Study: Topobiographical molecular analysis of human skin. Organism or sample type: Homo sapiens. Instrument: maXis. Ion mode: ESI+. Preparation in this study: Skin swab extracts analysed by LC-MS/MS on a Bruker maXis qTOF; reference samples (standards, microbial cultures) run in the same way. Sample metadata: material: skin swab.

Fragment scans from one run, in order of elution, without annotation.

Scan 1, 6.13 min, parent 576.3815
<mass>105.0337 105.0682 121.0640 133.0854 147.0789 163.0714 165.0872 177.1089 221.1368 224.1161 225.1214 233.1895 277.2125 303.2256 321.2416 447.2541 559.3799 560.3818</mass>
<relInt>27.3 36.0 20.9 32.0 20.9 25.6 28.5 25.0 20.3 20.3 19.2 20.3 30.2 19.2 19.8 40.1 100.0 61.6</relInt>

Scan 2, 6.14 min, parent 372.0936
<mass>105.0317 106.0365 124.1270 155.0057 163.0730 164.0771 226.2104 234.0093 253.0139 268.2559 293.0411 309.0969 310.0834 311.0925 313.0558 329.2047 354.3344 370.1122</mass>
<relInt>100.0 12.0 8.7 7.8 82.2 24.0 8.1 7.8 8.4 7.8 8.7 13.3 20.4 8.7 8.4 7.8 12.3 61.2</relInt>

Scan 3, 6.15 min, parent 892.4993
<mass>105.0684 107.0462 119.0857 131.0828 133.0849 147.0768 149.0883 177.1086 221.1418 243.1199 249.1303 287.1417 422.7587 479.2570 875.5253 876.5165 877.5114 889.6072</mass>
<relInt>60.2 44.1 35.5 46.2 31.2 99.0 32.3 42.0 31.2 50.5 34.4 32.3 34.4 39.8 100.0 71.0 40.9 33.3</relInt>

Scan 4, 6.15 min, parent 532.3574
<mass>105.0335 105.0683 121.0628 131.0841 133.0838 147.0789 155.0998 177.1140 233.1843 259.2093 319.0449 321.2372 361.7974 362.1258 403.2278 515.3580 516.3619 517.3696</mass>
<relInt>27.3 73.1 19.7 14.1 14.9 13.3 11.6 12.0 14.5 12.0 13.3 11.6 12.9 67.1 16.5 100.0 23.3 12.5</relInt>

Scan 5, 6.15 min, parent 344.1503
<mass>105.0316 163.0734 164.0758</mass>
<relInt>36.3 100.0 14.2</relInt>

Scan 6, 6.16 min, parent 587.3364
<mass>86.9585 105.0683 106.0745 117.0863 133.0833 167.0582 225.1251 227.1251 348.1075 362.1378 526.8150 527.8194 549.0304 558.7018 567.2874 578.8497 579.3574 584.4271</mass>
<relInt>25.0 100.0 33.7 39.4 36.5 23.1 41.3 24.0 28.8 22.1 27.9 23.1 24.0 23.1 24.0 73.1 37.5 25.0</relInt>

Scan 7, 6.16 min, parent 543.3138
<mass>105.0683 106.0717 133.0822 225.1254 226.1267 337.0986 482.7943 483.2892 483.7932 485.2752 527.3275 529.3278 534.8237 535.3275 535.8264 536.3261 537.2991 537.8055</mass>
<relInt>100.0 14.9 14.9 14.2 9.7 12.6 25.0 18.0 8.3 19.6 8.3 9.2 49.1 45.3 16.0 11.7 17.1 8.8</relInt>

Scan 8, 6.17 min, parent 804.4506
<mass>105.0694 121.0628 142.0553 147.0810 159.9883 177.1086 221.1319 225.1324 226.1237 305.1604 498.1877 509.2581 683.4003 787.4598 788.4657 789.4796 801.4942 802.4976</mass>
<relInt>28.7 24.1 21.3 100.0 24.1 28.7 22.2 38.9 30.6 25.0 23.1 23.1 33.3 84.3 72.2 31.5 39.8 44.5</relInt>

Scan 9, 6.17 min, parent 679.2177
<mass>337.1029 338.1045 365.1331 366.1380 367.1370 677.3597</mass>
<relInt>61.9 13.6 100.0 36.1 6.3 8.5</relInt>

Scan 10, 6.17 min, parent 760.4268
<mass>105.0680 108.0556 111.0416 121.0630 131.0818 133.0833 147.0782 149.0967 177.1078 234.0731 329.1830 373.2138 421.2353 427.2755 743.4319 744.4435 757.4730 758.4619</mass>
<relInt>100.0 18.1 16.4 36.8 21.6 35.1 47.4 15.2 15.2 15.8 21.1 31.6 21.6 17.5 64.3 46.2 30.4 15.8</relInt>

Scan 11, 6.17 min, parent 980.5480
<mass>103.0526 104.0591 105.0683 106.0727 147.0799 161.0967 165.0649 197.0924 223.1410 225.1255 251.1375 399.1760 639.4248 859.4875 963.5700 964.5612 965.5716 978.9429</mass>
<relInt>24.5 9.9 87.7 17.8 31.2 10.3 10.3 10.3 10.7 100.0 12.2 11.9 10.3 12.2 20.9 19.8 12.2 11.1</relInt>

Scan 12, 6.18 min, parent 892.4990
<mass>103.0517 105.0676 106.0717 121.0624 133.0835 147.0774 148.0830 149.0952 221.1398 223.1058 225.1257 226.1266 251.1344 417.2316 487.0368 771.4474 875.5085 876.5205</mass>
<relInt>14.3 100.0 30.5 19.9 19.5 52.6 22.4 16.5 16.5 14.7 58.8 31.2 11.4 15.4 11.4 11.0 58.4 38.6</relInt>

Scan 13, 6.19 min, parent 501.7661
<mass>105.0307 105.0687 211.1680 225.1232 249.1271 284.1304 295.6868 318.2906 395.1097 432.2625 458.1779 472.1380 490.8024 491.3090 493.2969 493.7717 496.9945 499.8180</mass>
<relInt>16.0 100.0 16.0 29.9 18.7 17.4 16.7 19.4 20.8 17.4 18.0 17.4 21.5 17.4 20.1 16.7 20.1 32.6</relInt>

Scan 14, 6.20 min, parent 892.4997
<mass>105.0688 106.0732 121.0630 135.0793 142.0648 197.0980 214.1223 223.1072 225.1248 226.1288 271.1487 330.2046 365.1340 489.7259 499.0356 567.2949 875.5036 876.5136</mass>
<relInt>100.0 34.9 32.3 14.8 14.3 13.2 13.2 13.2 77.8 23.8 19.6 14.3 21.7 13.2 13.2 16.9 59.8 54.5</relInt>

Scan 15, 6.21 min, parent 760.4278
<mass>105.0689 121.0626 131.0809 133.0855 147.0781 149.0937 177.1076 186.0859 225.1268 226.1289 227.1219 373.2154 397.2484 419.2401 639.3708 640.3729 743.4323 744.4411</mass>
<relInt>93.3 11.5 16.7 17.7 39.7 14.6 19.6 9.8 32.3 9.1 9.1 14.8 10.5 12.2 21.1 10.0 100.0 22.5</relInt>

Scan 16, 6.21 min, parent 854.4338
<mass>105.0676 139.0699 167.0813 200.1010 244.1189 251.1427 287.1456 287.2625 331.1717 419.2216 435.2164 436.2169 523.2639 788.8610 834.4959 850.5167 851.5157 851.6116</mass>
<relInt>42.1 27.4 27.4 36.9 37.9 28.4 43.2 34.7 41.0 44.2 33.7 32.6 38.9 27.4 34.7 100.0 35.8 28.4</relInt>

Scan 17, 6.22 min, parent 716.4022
<mass>105.0681 119.0864 121.0639 133.0844 147.0775 177.1084 225.1225 329.1904 365.1328 371.1624 373.2078 501.3482 595.3408 596.3594 699.4084 700.4104 701.4233 702.4207</mass>
<relInt>74.8 13.4 18.9 19.8 27.5 15.7 59.7 13.1 17.3 29.4 17.6 12.5 31.6 11.2 100.0 65.2 14.1 12.5</relInt>

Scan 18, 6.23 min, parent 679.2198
<mass>171.0633 243.1155 259.1119 337.1035 338.1032 349.1781 359.7434 365.1329 366.1382 367.1419 675.4114 677.3651</mass>
<relInt>5.9 7.8 4.4 66.0 15.2 5.0 4.1 100.0 23.7 7.3 4.2 45.4</relInt>

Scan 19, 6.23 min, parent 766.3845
<mass>106.0685 109.0604 199.0979 243.1130 293.1117 304.1363 317.1570 331.1737 435.2264 604.2628 684.4162 718.2744 745.4285 762.4688 762.5555 763.4710 763.5363 764.4962</mass>
<relInt>17.9 17.9 26.9 35.8 17.9 26.1 23.1 23.1 25.4 19.4 19.4 17.9 25.4 23.9 100.0 37.3 23.9 22.4</relInt>

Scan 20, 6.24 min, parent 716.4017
<mass>105.0684 133.0833 177.1114 221.1331 225.1245 251.1334 265.1634 297.1864 353.2136 365.1316 371.1591 372.1606 417.2392 505.2976 595.3455 699.4075 700.4125 701.4083</mass>
<relInt>100.0 19.7 18.5 20.5 36.3 12.4 14.3 15.1 12.4 22.4 18.9 18.9 13.9 13.1 46.3 98.4 54.4 14.7</relInt>

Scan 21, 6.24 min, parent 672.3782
<mass>103.0506 105.0334 105.0684 121.0606 133.0852 163.0757 177.1085 243.2317 343.1451 349.1807 355.2287 417.2357 447.2466 551.3170 552.3231 655.3821 656.3883 657.4812</mass>
<relInt>14.2 17.4 69.8 15.6 23.3 26.2 14.2 18.5 14.9 27.6 15.3 14.2 14.2 54.5 23.3 100.0 44.0 23.6</relInt>

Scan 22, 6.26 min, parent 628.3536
<mass>105.0682 221.1337 253.2107 262.2592 303.2262 319.2356 343.1841 373.2199 399.2704 403.2318 507.2897 508.2940 575.3233 593.3790 609.4196 611.3559 612.3531 613.4532</mass>
<relInt>38.0 14.1 12.7 13.6 20.7 11.3 13.1 15.0 13.1 12.7 58.2 23.5 11.3 14.6 11.3 100.0 24.9 26.3</relInt>

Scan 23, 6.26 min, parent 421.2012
<mass>107.0474 110.1030 123.1157 143.0690 171.1352 203.1221 209.9680 215.2294 217.1939 291.2695 341.2632 342.2670 343.2700 386.3072 401.1676 403.2250 405.3237 419.1636</mass>
<relInt>7.4 6.0 5.0 5.2 9.2 5.2 5.0 5.0 5.2 6.2 100.0 29.0 5.7 6.0 8.9 6.5 5.5 6.9</relInt>

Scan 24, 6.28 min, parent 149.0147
<mass>105.0328 106.0337 120.8508 121.0254 122.0302</mass>
<relInt>24.0 9.1 10.7 100.0 13.6</relInt>

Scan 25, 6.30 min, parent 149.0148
<mass>105.0316 106.0316 107.0515 121.0266 122.0307</mass>
<relInt>100.0 15.3 19.3 96.7 59.6</relInt>

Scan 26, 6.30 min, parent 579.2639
<mass>121.0651 135.0748 178.1141 223.1352 227.1282 245.1286 254.2021 301.1377 301.8280 302.1444 335.2640 336.2330 337.0903 371.2408 397.2131 397.4333 432.2258 472.2292</mass>
<relInt>6.4 6.1 6.9 8.0 8.8 6.4 7.4 100.0 6.1 20.7 5.9 5.9 6.6 14.6 5.6 5.9 5.6 7.4</relInt>

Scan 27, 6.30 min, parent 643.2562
<mass>95.0475 149.0579 193.1629 199.0905 243.1232 249.1022 265.1618 301.1410 365.1335 366.1351 367.1418 411.2977 449.7013 493.2171 522.5301 545.2407 639.3948 640.4089</mass>
<relInt>6.2 10.6 5.4 5.9 5.4 6.7 6.4 5.4 100.0 22.2 13.1 5.4 5.7 6.9 6.9 6.7 8.1 7.7</relInt>

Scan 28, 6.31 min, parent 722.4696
<mass>103.0516 109.0666 117.0907 125.0970 133.0835 135.0784 142.0744 146.0907 217.1383 247.2042 335.2606 365.1358 479.2587 494.2597 705.4816 706.4728 720.3456 720.4286</mass>
<relInt>25.0 26.2 25.0 28.6 28.6 33.3 26.2 25.0 29.8 58.3 26.2 38.1 31.0 31.0 100.0 32.1 34.5 26.2</relInt>

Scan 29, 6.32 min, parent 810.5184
<mass>165.0861 177.1266 200.1080 205.1504 221.1338 227.0636 306.1819 324.2135 351.2083 353.0139 373.1932 419.1714 441.2502 481.2106 637.3605 775.3065 793.5312 795.5238</mass>
<relInt>59.1 56.8 52.3 54.5 54.5 52.3 63.6 59.1 54.5 61.4 63.6 65.9 54.5 54.5 52.3 52.3 100.0 79.6</relInt>

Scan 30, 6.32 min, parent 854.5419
<mass>91.0548 119.0805 121.0586 133.0858 135.0794 135.1164 239.1806 247.2040 293.1695 309.1811 465.3033 479.2065 491.2719 554.2748 592.2950 645.3763 837.2590 838.5620</mass>
<relInt>50.0 62.5 45.9 72.9 50.0 66.7 43.8 100.0 43.8 47.9 45.9 43.8 45.9 47.9 50.0 45.9 56.3 56.3</relInt>

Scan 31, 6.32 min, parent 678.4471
<mass>133.0845 149.0978 151.1025 221.1329 309.1985 337.0996 338.1077 349.1761 350.1868 351.1722 365.1331 366.1345 367.1933 442.3283 504.8310 661.4479 662.4508 663.4588</mass>
<relInt>5.4 5.1 5.6 5.8 5.8 40.7 14.3 18.3 6.3 5.4 100.0 27.7 5.6 8.5 5.8 20.4 16.1 5.4</relInt>

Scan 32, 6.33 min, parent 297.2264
<mass>91.0507 95.0824 109.1002 110.1030 123.1147 127.1110 135.1156 137.1284 153.1250 169.1210 170.1239 177.0913 209.1541 243.2053 251.2338 261.2208 279.2293 280.2355</mass>
<relInt>9.2 21.8 24.4 14.3 45.0 34.7 23.2 19.8 17.5 100.0 19.5 13.5 16.3 12.0 28.4 13.8 96.3 24.9</relInt>

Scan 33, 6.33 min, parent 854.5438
<mass>119.0500 123.0771 131.0796 132.0488 146.1051 147.0776 149.0894 177.1616 217.1499 247.2043 291.2254 504.1564 522.3208 734.9301 799.5685 820.9261 837.5471 838.5463</mass>
<relInt>60.0 51.1 51.1 48.9 55.6 48.9 100.0 48.9 51.1 84.4 55.6 48.9 48.9 55.6 53.3 53.3 55.6 62.2</relInt>

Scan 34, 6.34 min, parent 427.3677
<mass>107.0844 199.0651 221.1261 251.1585 255.2141 269.1848 292.0403 294.8125 324.3228 325.3270 329.6811 386.1548 425.1454 425.2873</mass>
<relInt>4.2 4.2 4.5 4.2 4.5 4.2 4.9 4.3 100.0 33.4 4.2 4.2 4.5 5.2</relInt>

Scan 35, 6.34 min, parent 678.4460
<mass>107.0506 121.0635 133.0828 157.0970 265.1682 337.1034 338.1051 339.1071 350.1820 365.1335 366.1391 379.1501 485.2303 507.3099 528.2490 601.3248 661.4458 663.4667</mass>
<relInt>8.5 10.5 16.0 8.5 11.0 57.0 14.5 8.3 8.8 100.0 32.3 11.2 10.2 7.8 7.3 7.0 16.2 9.3</relInt>

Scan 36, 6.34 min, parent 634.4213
<mass>117.0670 121.0651 131.0855 151.0682 177.1102 181.0836 247.2019 251.1869 337.1049 338.1057 376.6770 411.7372 460.2681 460.7625 605.3821 617.4220 618.4221 619.4292</mass>
<relInt>14.4 18.0 15.6 15.6 20.4 14.4 19.8 15.0 100.0 15.6 15.6 19.8 24.6 34.7 15.0 58.7 32.4 21.0</relInt>

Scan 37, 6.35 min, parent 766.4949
<mass>118.0759 121.0635 133.0851 147.0770 150.0631 163.1070 175.1004 221.1360 247.2039 271.1521 291.2262 292.2340 309.1952 379.2823 635.3440 685.3757 749.4994 750.5055</mass>
<relInt>18.4 22.4 24.1 21.3 16.1 24.1 19.5 19.0 26.4 19.5 26.4 25.3 16.1 21.3 16.1 20.7 100.0 48.9</relInt>

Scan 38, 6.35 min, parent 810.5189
<mass>91.0519 133.0808 164.1136 222.1383 247.2024 248.2088 291.2283 309.1904 397.2390 419.1743 461.3084 463.2402 481.2138 487.2241 658.3503 729.4025 793.5237 794.5454</mass>
<relInt>23.3 25.3 19.2 22.6 39.0 25.3 37.7 28.1 21.9 24.0 21.2 19.2 48.6 21.9 19.2 42.5 100.0 26.0</relInt>

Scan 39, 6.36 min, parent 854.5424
<mass>92.0573 117.0691 131.0705 133.0841 149.0953 166.1011 177.1087 221.1142 221.1359 247.2051 248.2086 291.2284 297.1726 365.1233 487.2389 773.4223 837.5546 838.5562</mass>
<relInt>32.9 40.8 36.8 82.9 59.2 36.8 57.9 36.8 55.3 96.0 55.3 43.4 38.1 53.9 43.4 55.3 100.0 40.8</relInt>

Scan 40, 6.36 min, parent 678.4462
<mass>119.0872 147.0817 199.0988 231.0995 283.1629 291.2263 337.1022 338.1033 349.1778 365.1320 366.1392 367.2255 371.2177 485.2319 621.0180 661.4506 662.4502 676.2773</mass>
<relInt>5.6 12.8 5.8 5.6 6.0 6.6 51.6 7.2 27.8 100.0 16.1 5.1 5.8 5.8 5.8 45.7 6.8 6.0</relInt>

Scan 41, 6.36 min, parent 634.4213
<mass>105.0695 118.0780 121.0651 131.0670 133.0847 145.0987 173.1359 183.0958 184.0726 247.2012 285.2007 291.2254 337.1010 355.0787 460.7639 617.4240 618.4265 619.4255</mass>
<relInt>13.0 13.7 9.4 7.8 14.3 11.4 8.1 8.1 13.7 19.5 8.1 9.1 25.4 9.1 19.9 100.0 20.2 17.6</relInt>

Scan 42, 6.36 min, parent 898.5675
<mass>104.0571 115.0728 117.0691 121.0604 133.0842 147.0848 165.0956 177.1272 193.1020 200.1128 247.2036 281.2158 343.1731 448.2772 555.3849 756.4589 881.5873 882.5825</mass>
<relInt>61.0 47.5 45.8 39.0 54.2 45.8 42.4 39.0 39.0 45.8 59.3 47.5 44.1 40.7 49.2 42.4 100.0 66.1</relInt>

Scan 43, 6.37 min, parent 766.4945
<mass>105.0706 121.0608 133.0851 135.0840 177.1124 178.1327 247.2035 248.2076 261.2202 291.2305 309.1909 365.1255 419.2235 441.2727 685.3722 749.4981 750.5103 751.5107</mass>
<relInt>16.5 23.0 42.8 16.2 23.4 17.6 25.5 26.6 15.5 15.5 18.7 14.0 16.2 16.2 39.2 100.0 35.6 14.7</relInt>

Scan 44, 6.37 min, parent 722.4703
<mass>105.0706 117.0691 121.0647 133.0843 149.0079 175.0937 247.2040 248.2060 265.1731 291.2326 365.1340 379.1465 380.1463 641.3566 662.4530 705.4741 706.4785 707.4856</mass>
<relInt>10.0 12.2 22.2 20.5 10.0 10.5 11.1 24.9 10.0 17.5 38.8 29.4 21.3 13.6 13.8 100.0 43.5 23.8</relInt>

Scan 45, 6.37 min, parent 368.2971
<mass>106.0847 106.1056 107.0896 133.0949 142.0830 163.0202 187.1425 263.2034 307.2595 308.2669 327.1950 328.1996 330.2048 345.2022 346.2220 350.2991 365.1358 366.1364</mass>
<relInt>100.0 7.1 12.9 8.1 7.7 7.1 7.7 7.1 31.3 11.3 25.2 10.0 9.4 10.6 7.4 12.9 11.9 91.0</relInt>

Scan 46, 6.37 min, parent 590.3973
<mass>105.0702 133.0582 133.0847 177.1098 191.1069 191.1427 221.1409 265.1637 279.1612 335.2675 353.2136 416.2364 447.2574 449.2375 552.7404 573.3974 574.4013 585.3813</mass>
<relInt>23.9 14.5 54.6 22.1 14.0 14.0 22.7 21.5 14.5 18.6 18.6 23.9 26.2 15.7 15.1 100.0 80.3 20.4</relInt>

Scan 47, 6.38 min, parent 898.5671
<mass>120.0892 147.0804 183.0823 199.1241 204.0867 243.1138 299.1432 388.2479 435.2400 448.2856 476.2599 529.3206 559.3366 571.2390 626.3008 813.3277 832.3242 879.3975</mass>
<relInt>78.6 75.0 92.9 100.0 89.3 78.6 78.6 78.6 85.7 92.9 78.6 82.2 85.7 82.2 89.3 82.2 78.6 78.6</relInt>

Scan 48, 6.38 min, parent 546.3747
<mass>107.0474 133.0836 163.0735 177.1089 200.1156 270.2100 278.0011 291.2251 315.1807 335.2572 337.1066 392.9552 403.2286 404.2273 467.3252 529.3708 530.3772 537.8563</mass>
<relInt>22.2 24.2 20.7 22.7 12.6 12.6 12.6 20.2 19.7 17.7 14.1 12.6 66.2 14.6 18.2 100.0 40.4 20.7</relInt>

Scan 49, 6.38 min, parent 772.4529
<mass>155.0689 170.0950 200.0993 227.1221 230.1266 243.1184 271.1502 287.1440 331.1691 349.2287 419.2246 507.2717 646.3579 685.3740 686.3786 699.4061 768.5429 769.5413</mass>
<relInt>9.4 9.8 28.3 12.7 10.4 11.7 9.8 22.5 13.4 8.8 18.2 12.0 9.4 100.0 23.8 11.4 26.4 44.6</relInt>

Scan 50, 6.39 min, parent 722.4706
<mass>105.0318 121.0632 131.0670 133.0829 149.0958 175.0947 177.1101 247.2049 265.1614 291.2283 335.2561 365.1317 379.1455 380.1548 579.3332 641.3438 705.4756 706.4767</mass>
<relInt>8.8 19.4 9.8 26.1 10.2 14.1 9.0 23.1 11.6 9.4 10.2 21.4 40.2 9.8 11.2 17.3 100.0 42.4</relInt>

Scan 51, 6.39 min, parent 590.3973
<mass>121.0672 131.0672 133.0842 135.1169 177.1092 178.1132 247.2050 248.2063 253.1379 255.1602 266.1628 283.1723 291.2296 335.2564 447.2566 573.3967 574.4028 575.4049</mass>
<relInt>8.5 6.8 7.8 8.0 12.9 9.3 11.5 6.1 7.6 6.5 6.8 8.7 25.6 16.3 17.3 100.0 24.6 6.5</relInt>

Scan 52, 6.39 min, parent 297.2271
<mass>135.1145 141.1248 147.1180 153.1277 154.1272 169.1593 170.1615 183.1368 184.1376 187.1469 195.1339 233.2259 243.2062 251.2332 252.2427 261.2177 279.2321 280.2347</mass>
<relInt>22.2 14.6 23.8 33.3 18.8 16.9 14.2 100.0 14.2 11.5 15.3 22.6 24.9 76.6 15.3 19.9 37.9 32.2</relInt>

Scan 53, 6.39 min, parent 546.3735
<mass>118.0823 133.0843 177.1095 210.0226 221.1367 239.1619 265.1583 291.2267 315.1841 335.2537 337.1056 403.2273 404.2315 529.3696 530.3729 531.3839 532.3923 543.3292</mass>
<relInt>6.5 18.6 20.7 7.5 16.6 6.7 8.0 7.5 10.1 16.1 9.4 22.7 15.2 100.0 41.7 13.3 8.7 7.0</relInt>

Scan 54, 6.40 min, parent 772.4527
<mass>155.0717 184.1050 199.0924 200.1007 243.1162 271.1474 287.1421 315.1712 331.1703 375.1991 419.2227 420.2157 435.2169 507.2850 685.3752 686.3792 768.5316 769.5431</mass>
<relInt>46.4 42.3 49.5 87.6 77.3 68.1 49.5 34.0 34.0 64.9 46.4 37.1 40.2 40.2 98.0 48.5 80.4 100.0</relInt>

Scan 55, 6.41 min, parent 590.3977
<mass>121.0615 131.0656 133.0846 177.1093 221.1368 247.2029 265.1624 273.2224 291.2300 335.2553 447.2566 448.2589 573.3981 574.4026 575.4067</mass>
<relInt>7.5 4.4 13.0 11.2 7.6 8.0 6.0 4.4 11.4 5.4 14.5 7.5 100.0 33.8 6.5</relInt>

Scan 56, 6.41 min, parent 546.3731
<mass>121.0628 133.0853 149.0929 165.0883 177.1103 221.1324 247.2026 251.1648 259.1517 265.1656 271.1543 291.2277 335.2581 403.2301 404.2327 529.3716 530.3726 531.3763</mass>
<relInt>14.1 15.4 10.7 8.3 23.1 7.9 9.6 6.6 7.7 11.5 6.6 20.7 7.5 34.6 11.5 100.0 32.9 15.8</relInt>

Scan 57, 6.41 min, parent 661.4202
<mass>131.0703 133.0837 175.0961 177.1104 184.0729 221.1380 265.1649 279.1566 291.2305 292.2356 335.2550 365.1327 366.1381 379.2797 535.3028 536.3056 652.9415 658.5100</mass>
<relInt>25.6 55.9 21.3 57.3 27.5 71.1 19.9 27.0 56.4 30.8 48.8 100.0 38.4 22.3 22.3 22.7 19.9 28.0</relInt>

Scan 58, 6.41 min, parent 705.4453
<mass>131.0675 133.0829 163.0754 163.1102 175.0944 177.1110 221.1346 247.2017 265.1624 291.2303 335.2478 353.2073 365.1339 366.1371 367.1357 371.2253 696.9698 702.5340</mass>
<relInt>14.3 23.7 18.8 8.8 9.2 18.0 7.6 7.3 7.3 14.1 12.5 7.8 100.0 17.5 11.4 7.3 7.1 11.8</relInt>

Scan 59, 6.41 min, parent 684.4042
<mass>155.0661 156.0744 199.0897 200.1009 214.1138 243.1180 271.1507 287.1435 331.1713 347.1611 366.1355 391.1926 419.2201 435.2222 597.3232 598.3293 680.4766 681.4892</mass>
<relInt>28.4 33.2 52.8 29.3 21.8 62.9 38.9 52.8 51.1 32.3 28.8 31.0 41.5 22.3 100.0 50.2 35.8 52.0</relInt>

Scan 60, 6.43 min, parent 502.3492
<mass>105.0675 121.0631 133.0833 177.1084 265.1687 271.1512 291.2301 292.2321 315.1739 359.2042 360.2066 361.2113 407.3293 408.3367 424.3522 485.3439 486.3484 487.3526</mass>
<relInt>4.3 5.5 15.8 4.7 5.1 5.6 15.8 6.4 4.6 55.9 12.0 4.4 6.7 4.8 6.0 100.0 32.3 10.0</relInt>
